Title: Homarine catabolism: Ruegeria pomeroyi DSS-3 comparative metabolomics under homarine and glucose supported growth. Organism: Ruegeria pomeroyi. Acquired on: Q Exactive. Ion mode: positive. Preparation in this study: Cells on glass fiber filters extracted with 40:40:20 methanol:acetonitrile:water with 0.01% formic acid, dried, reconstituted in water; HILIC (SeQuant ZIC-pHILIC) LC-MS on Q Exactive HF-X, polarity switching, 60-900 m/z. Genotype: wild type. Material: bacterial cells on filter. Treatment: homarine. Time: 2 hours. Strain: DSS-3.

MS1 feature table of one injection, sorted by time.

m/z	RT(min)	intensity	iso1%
220.9159	14.51	2.6e4	-
343.2956	14.51	2.3e4	-
382.8370	14.51	2.2e4	-
190.1075	14.52	1.0e5	-
148.0605	14.52	6.6e4	-
303.9020	14.52	4.0e4	-
158.9126	14.52	3.8e4	-
147.0765	14.52	3.5e4	-
270.1482	14.52	3.5e4	-
297.8975	14.52	2.0e4	-
89.0352	14.52	1.6e4	-
141.0004	14.54	5.5e4	-
299.9812	14.54	2.1e4	-
226.9764	14.56	2.8e4	-
319.8784	14.56	1.7e4	-
142.9387	14.57	1.9e5	-
183.9653	14.57	7.8e4	-
325.8839	14.57	2.2e4	-
344.9284	14.57	2.1e4	-
284.8699	14.57	1.7e4	-
222.9112	14.59	4.0e4	-
281.9834	14.59	1.7e4	-
356.0757	14.61	2.6e4	-
242.9898	14.61	2.3e4	-
240.9573	14.62	5.7e4	-
239.9230	14.62	3.4e4	-
92.0712	14.62	1.8e4	-
224.9792	14.64	1.9e5	-
164.9207	14.64	1.2e5	-
379.8985	14.65	1.9e4	-
141.0005	14.67	6.6e4	-
266.0057	14.67	3.0e4	-
348.9672	14.67	1.7e4	-
225.9801	14.70	2.4e4	-
284.0038	14.70	1.7e4	-
223.9452	14.72	1.0e5	-
204.9132	14.72	2.3e4	-
298.9471	14.74	3.0e4	-
297.0568	14.74	1.6e4	-
180.8945	14.75	3.7e4	-
225.9424	14.79	1.7e4	-
60.0564	14.80	2.4e4	-
114.5587	14.82	3.3e4	-
304.2482	14.83	1.8e4	-
179.0541	14.83	1.6e4	-
94.0456	14.85	1.8e5	-
282.9697	14.85	4.1e4	-
462.1466	14.85	1.8e4	-
420.3317	14.87	2.2e4	-
108.0578	14.87	1.6e4	-
146.0932	14.89	1.9e4	-
201.1024	14.98	4.8e4	-
164.1263	15.00	7.4e4	-
107.0608	15.01	1.6e4	-
136.9710	15.05	2.0e4	-
149.1123	15.08	3.9e4	-
164.1365	15.09	1.9e4	-
166.1357	15.14	9.6e4	-
100.0762	15.16	1.2e5	-
166.1391	15.18	2.6e4	-
84.9119	15.18	2.1e4	-
244.0327	15.19	1.9e4	-
186.1854	15.19	1.7e4	-
151.1312	15.22	1.7e4	-
284.9670	15.22	1.7e4	-
277.0979	15.22	1.6e4	-
75.1005	15.24	1.2e5	-
218.2117	15.24	1.6e4	-
141.0005	15.27	7.0e4	-
85.0767	15.27	4.4e4	-
150.1126	15.32	3.5e4	-
63.0642	15.32	2.6e4	-
172.0970	15.32	1.8e4	-
339.2644	15.33	1.8e4	-
188.1283	15.33	1.7e4	-
275.0912	15.35	2.0e4	-
280.9841	15.35	1.9e4	-
94.5470	15.38	2.1e4	-
134.0936	15.40	2.0e4	-
155.1181	15.40	1.6e4	-
143.0485	15.41	5.7e4	-
141.0005	15.44	6.9e4	-
234.0772	15.44	3.9e4	-
187.9450	15.44	2.0e4	-
223.9546	15.46	2.9e4	-
220.9256	15.46	2.6e4	-
151.0867	15.47	2.1e4	-
165.0637	15.49	2.5e4	-
281.9358	15.51	2.3e4	-
149.0598	15.51	1.7e4	-
302.9658	15.51	1.7e4	-
125.1075	15.51	1.6e4	-
108.0579	15.54	1.7e4	-
212.1437	15.54	1.7e4	-
234.1854	15.54	1.7e4	-
62.9825	15.55	1.1e5	-
164.0336	15.60	1.8e4	-
142.9482	15.63	3.9e4	-
244.0326	15.63	1.6e4	-
94.0456	15.65	1.6e5	-
